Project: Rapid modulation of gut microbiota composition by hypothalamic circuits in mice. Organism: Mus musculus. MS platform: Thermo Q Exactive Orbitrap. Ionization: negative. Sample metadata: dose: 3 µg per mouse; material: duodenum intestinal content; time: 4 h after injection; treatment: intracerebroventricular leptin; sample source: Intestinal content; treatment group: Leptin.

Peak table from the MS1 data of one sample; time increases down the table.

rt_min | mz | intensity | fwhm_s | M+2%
15.75 | 180.9740 | 1.3e5 | 51 | -
15.75 | 191.8560 | 1.3e5 | 48 | -
15.75 | 381.1895 | 7.9e4 | 13 | -
15.75 | 241.8993 | 7.3e4 | 51 | -
15.75 | 197.8905 | 4.3e4 | 35 | -
15.75 | 147.9642 | 4.2e4 | 48 | -
15.75 | 146.9245 | 4.1e4 | 67 | -
15.75 | 237.9504 | 3.5e4 | 26 | -
15.75 | 172.8688 | 3.1e4 | 38 | -
15.75 | 169.0881 | 2.3e4 | 19 | -
15.81 | 253.1308 | 4.2e5 | 13 | -
15.81 | 119.9483 | 2.5e5 | 48 | -
15.81 | 216.8774 | 1.4e5 | 48 | -
15.81 | 185.8666 | 9.6e4 | 48 | -
15.81 | 226.9666 | 9.0e4 | 35 | -
15.81 | 254.0154 | 7.8e4 | 58 | -
15.81 | 175.9696 | 7.1e4 | 22 | -
15.81 | 158.8478 | 6.6e4 | 45 | -
15.81 | 96.0100 | 6.1e4 | 70 | -
15.81 | 148.9507 | 4.1e4 | 22 | -
15.86 | 158.9796 | 5.2e5 | 45 | 14
15.86 | 129.9770 | 4.4e5 | 51 | -
15.86 | 90.9813 | 4.3e5 | 32 | -
15.86 | 359.2304 | 7.0e4 | 22 | -
15.86 | 170.8719 | 4.0e4 | 32 | -
15.86 | 243.9562 | 3.4e4 | 26 | -
15.86 | 188.9502 | 3.1e4 | 32 | -
15.86 | 224.0414 | 3.0e4 | 45 | -
15.86 | 125.0005 | 3.0e4 | 38 | -
15.86 | 182.9235 | 2.7e4 | 61 | -
15.91 | 116.0367 | 2.4e5 | 61 | -
15.91 | 102.0206 | 2.2e5 | 13 | -
15.91 | 142.0520 | 2.2e5 | 67 | -
15.91 | 165.0427 | 2.2e5 | 13 | -
15.91 | 345.2149 | 6.3e4 | 16 | -
15.91 | 141.0318 | 5.7e4 | 54 | -
15.91 | 310.9317 | 5.6e4 | 35 | -
15.91 | 130.9849 | 5.0e4 | 42 | -
15.91 | 304.2361 | 4.2e4 | 29 | -
15.91 | 158.0470 | 4.2e4 | 74 | -
15.91 | 172.0989 | 4.2e4 | 26 | -
15.91 | 211.9142 | 4.1e4 | 32 | -
15.91 | 162.9835 | 3.8e4 | 67 | -
15.91 | 82.9547 | 3.4e4 | 42 | -
15.96 | 235.9539 | 3.2e5 | 45 | -
15.96 | 208.9352 | 8.8e4 | 29 | -
15.96 | 240.9109 | 4.9e4 | 70 | -
15.96 | 467.3017 | 4.8e4 | 26 | -
15.96 | 127.0527 | 4.2e4 | 32 | -
15.96 | 116.9085 | 4.1e4 | 42 | -
15.96 | 118.0061 | 3.9e4 | 54 | -
16.02 | 258.1821 | 3.9e5 | 13 | -
16.07 | 257.0715 | 3.7e5 | 13 | -
16.07 | 83.0256 | 1.4e5 | 218 | -
16.07 | 246.9878 | 6.5e4 | 38 | -
16.07 | 144.9930 | 6.1e4 | 22 | -
16.07 | 144.0466 | 3.4e4 | 54 | -
16.07 | 325.2385 | 3.2e4 | 74 | -
16.13 | 331.1137 | 4.9e5 | 13 | -
16.13 | 239.0402 | 4.7e5 | 19 | -
16.13 | 273.0201 | 3.2e5 | 22 | -
16.13 | 190.0397 | 2.5e5 | 16 | -
16.13 | 212.0215 | 1.5e5 | 16 | -
16.13 | 162.0711 | 1.4e5 | 13 | -
16.13 | 253.9870 | 9.8e4 | 19 | -
16.13 | 252.0295 | 8.0e4 | 16 | -
16.13 | 268.0550 | 7.9e4 | 13 | -
16.13 | 274.0114 | 7.7e4 | 16 | -
16.13 | 282.0051 | 6.9e4 | 13 | -
16.13 | 169.0629 | 5.1e4 | 109 | -
16.13 | 84.9437 | 5.0e4 | 83 | -
16.13 | 84.0097 | 4.9e4 | 99 | -
16.13 | 255.0098 | 4.0e4 | 45 | -
16.13 | 220.9625 | 3.7e4 | 48 | -
16.13 | 268.0421 | 3.5e4 | 16 | -
16.13 | 139.0049 | 3.4e4 | 131 | -
16.18 | 222.0501 | 5.4e5 | 19 | -
16.18 | 318.1430 | 5.0e5 | 13 | -
16.18 | 226.0697 | 4.9e5 | 13 | -
16.18 | 155.0604 | 2.1e5 | 13 | -
16.18 | 340.1253 | 1.7e5 | 13 | -
16.18 | 231.0612 | 1.2e5 | 16 | -
16.18 | 137.0368 | 1.1e5 | 22 | -
16.18 | 229.0051 | 1.1e5 | 35 | -
16.18 | 248.0512 | 9.4e4 | 16 | -
16.18 | 294.9904 | 9.3e4 | 13 | -
16.18 | 252.0392 | 8.0e4 | 16 | -
16.18 | 399.1009 | 7.2e4 | 16 | -
16.18 | 162.0777 | 5.5e4 | 13 | -
16.18 | 82.9466 | 5.3e4 | 161 | -
16.18 | 94.9726 | 3.9e4 | 26 | -
16.18 | 136.0528 | 3.5e4 | 19 | -
16.18 | 221.0324 | 2.7e4 | 16 | -
16.23 | 108.0136 | 7.0e4 | 42 | -
16.23 | 103.0049 | 3.8e4 | 19 | -
16.29 | 68.9958 | 3.6e5 | 67 | -
16.29 | 148.0450 | 1.6e5 | 122 | -
16.29 | 201.1252 | 1.0e5 | 45 | -
16.29 | 290.0371 | 1.0e5 | 22 | -
16.29 | 119.0555 | 4.8e4 | 16 | -
